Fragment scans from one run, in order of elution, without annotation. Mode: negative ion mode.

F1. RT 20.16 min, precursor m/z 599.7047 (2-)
85.0294 323
87.0086 294
95.0138 121
99.0088 137
100.0405 172
101.0245 155
113.0245 999
154.0512 69
221.0676 68
290.0885 617
306.1200 41
357.1174 103
470.1529 102
572.1852 109
655.2222 676
656.2254 108
715.2452 205
817.2767 122
835.2880 107

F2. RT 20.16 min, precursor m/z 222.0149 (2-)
78.9588 999
140.0120 821

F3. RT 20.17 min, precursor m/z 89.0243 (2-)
59.0133 49
65.4536 9
71.0135 51
72.8903 9
76.7507 10
79.4533 8
79.4902 9
80.5994 9
89.0243 999
91.6317 32
91.6346 29
93.0896 9
100.5805 9
102.0599 11
103.5124 9
103.7159 8
104.4912 9
105.7650 11

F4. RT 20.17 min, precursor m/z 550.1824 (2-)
83.0137 53
85.0293 292
86.0328 47
87.0086 433
89.0242 85
95.0138 145
99.0089 161
100.0405 145
101.0245 149
113.0245 999
114.0279 136
126.0562 54
141.0171 147
142.0512 53
154.0512 56
161.0459 42
170.0464 49
221.0668 79
290.0883 583
291.0918 257
306.1197 57
357.1172 49
357.6178 77
470.1519 93
471.1551 45
572.1850 68
573.1879 68
655.2227 227
656.2250 347
657.2283 127
715.2453 73
716.2476 123
717.2491 61

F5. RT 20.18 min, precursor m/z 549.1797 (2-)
83.0136 69
85.0293 362
87.0086 395
89.0242 76
95.0138 155
99.0088 168
100.0405 169
101.0244 165
113.0245 999
126.0559 50
142.0511 75
161.0456 71
170.0460 57
221.0668 86
290.0883 709
306.1197 75
357.1177 81
470.1522 131
572.1843 115
655.2223 630
656.2261 98
715.2443 241
817.2784 72
835.2873 92

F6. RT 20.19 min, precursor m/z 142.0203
59.0133 999
60.0167 966

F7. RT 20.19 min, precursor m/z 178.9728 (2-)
78.9588 217
96.9696 999

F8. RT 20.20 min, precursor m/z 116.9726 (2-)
59.0133 999
71.0499 56
73.0292 755
99.9258 59
116.9727 50

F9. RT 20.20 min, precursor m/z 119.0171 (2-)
59.0133 30
60.9746 30
76.9697 367
94.9806 120
101.0065 34
117.0013 22
119.0171 999
137.0277 21

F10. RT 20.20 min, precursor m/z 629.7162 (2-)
87.0086 261
95.0138 157
99.0087 101
100.0404 236
101.0245 112
113.0245 999
154.0511 71
221.0667 84
290.0883 716
357.1177 177
470.1537 113
572.1850 118
655.2221 877
656.2247 132
715.2441 337
716.2475 75
817.2778 233
835.2869 260
836.2914 84

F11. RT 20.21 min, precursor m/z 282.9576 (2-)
59.0133 475
78.9588 999
200.9548 844

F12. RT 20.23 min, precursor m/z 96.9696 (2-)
78.9588 999
96.9696 232

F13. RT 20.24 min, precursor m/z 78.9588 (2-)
78.9588 999

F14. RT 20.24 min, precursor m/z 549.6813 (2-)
83.0136 72
85.0293 426
87.0086 461
89.0243 79
91.6339 100
95.0138 132
97.0296 55
99.0087 188
100.0405 217
101.0245 151
113.0245 999
114.0278 62
119.0352 44
126.0561 82
137.0246 55
142.0512 67
154.0511 51
161.0457 56
168.0666 54
170.0461 62
221.0669 93
290.0883 754
291.0919 137
306.1204 54
470.1522 85
572.1843 50
655.2222 432
656.2266 242
715.2458 160
716.2494 102
818.2776 48
835.2840 47

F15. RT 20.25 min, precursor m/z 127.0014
59.0133 999
83.0500 102

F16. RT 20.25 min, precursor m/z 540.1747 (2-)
83.0137 50
85.0293 489
87.0086 551
89.0243 90
95.0138 118
99.0088 187
100.0406 113
101.0245 117
113.0245 999
137.0246 49
142.0512 105
290.0883 771
306.1201 85
384.2004 51
406.1828 89
470.1509 44
655.2230 433
715.2448 177

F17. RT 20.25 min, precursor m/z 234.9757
59.0133 999
131.9728 83
175.9627 86

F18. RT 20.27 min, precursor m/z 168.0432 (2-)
78.9588 999
168.0432 56

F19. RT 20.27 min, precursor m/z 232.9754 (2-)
59.0133 999
188.9857 73

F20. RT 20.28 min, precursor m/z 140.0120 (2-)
59.0133 76
78.9588 999
140.0119 91

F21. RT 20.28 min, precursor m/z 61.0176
61.0176 999

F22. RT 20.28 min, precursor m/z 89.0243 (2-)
50.7108 7
50.9265 7
51.6259 6
52.2476 8
56.7606 7
58.2308 7
59.0132 37
61.4112 7
63.5171 9
68.0843 7
70.4019 7
71.0135 22
75.9520 8
81.5779 8
84.5767 8
87.0087 21
89.0243 999
96.7883 8
103.3635 8
103.5213 8

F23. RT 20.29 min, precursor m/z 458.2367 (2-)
74.0244 238
87.0562 96
98.0359 41
113.0358 190
118.0511 72
131.0463 140
136.0406 74
155.0940 84
170.0337 48
172.1206 179
184.1093 511
210.1248 196
228.0990 126
235.1202 57
252.1465 102
267.1458 42
269.1737 52
298.1879 93
309.1683 361
327.1789 121
340.2109 109
342.1793 177
357.1892 75
367.1740 386
384.2004 999
414.2097 78

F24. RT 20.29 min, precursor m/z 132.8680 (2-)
71.0135 362
72.9927 86
89.0242 63
115.0037 957
132.8680 999

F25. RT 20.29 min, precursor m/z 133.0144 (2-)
71.0135 392
72.9928 83
89.0243 78
115.0037 999
133.0143 457

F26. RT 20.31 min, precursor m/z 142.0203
59.0133 999
60.0166 946

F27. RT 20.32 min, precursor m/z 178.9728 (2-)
78.9588 202
96.9696 999

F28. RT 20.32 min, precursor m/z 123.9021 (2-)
79.9570 12
123.9021 999

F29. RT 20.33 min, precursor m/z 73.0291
72.9927 49
73.0291 999
73.3933 11

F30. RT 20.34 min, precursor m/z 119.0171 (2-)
59.0133 17
60.9745 19
76.9697 332
94.9806 127
101.0065 40
117.0014 28
119.0170 999
137.0277 20

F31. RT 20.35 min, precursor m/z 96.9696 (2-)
78.9587 999
96.9696 238

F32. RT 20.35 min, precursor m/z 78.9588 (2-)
62.9636 6
78.9588 999

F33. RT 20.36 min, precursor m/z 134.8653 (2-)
75.0084 34
117.0081 11
134.8655 999

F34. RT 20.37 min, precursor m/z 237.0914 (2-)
59.0133 373
79.9570 80
133.9683 29
177.9582 21
194.9820 17
235.0115 22
237.0916 999

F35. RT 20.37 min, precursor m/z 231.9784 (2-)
59.0133 999
78.9587 45
145.0983 112
158.1300 77
187.9888 95
202.1199 182

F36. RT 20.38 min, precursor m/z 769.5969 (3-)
170.0459 47
290.0882 999
291.0908 43
383.1211 57
399.6739 44
438.4643 44
470.1515 67
557.8928 45
621.1119 45
655.2214 77
715.2440 74
743.2144 49
980.4874 51
1566.5071 100
1567.5361 72
1626.5560 83
1705.8127 59
1901.0028 61
2134.9109 62

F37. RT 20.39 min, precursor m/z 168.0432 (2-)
78.9588 999
168.0432 55

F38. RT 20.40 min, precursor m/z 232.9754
59.0133 999
188.9857 69

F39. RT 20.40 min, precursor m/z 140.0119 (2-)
78.9588 999
140.0119 88

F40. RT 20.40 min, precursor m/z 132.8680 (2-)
71.0135 409
72.9927 89
89.0243 71
115.0037 999
132.8680 510

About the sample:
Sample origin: Mus musculus
MS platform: Thermo Exactive Plus Orbitrap
Run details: genotype: wild type; material: bone marrow-derived macrophages; time: 9 h; treatment: medium control (no LPS, complete medium); method: HILIC, negative mode; chromatography: HILIC; XBridge BEH Amide (150 x 2.1mm, 2.5um)
Project: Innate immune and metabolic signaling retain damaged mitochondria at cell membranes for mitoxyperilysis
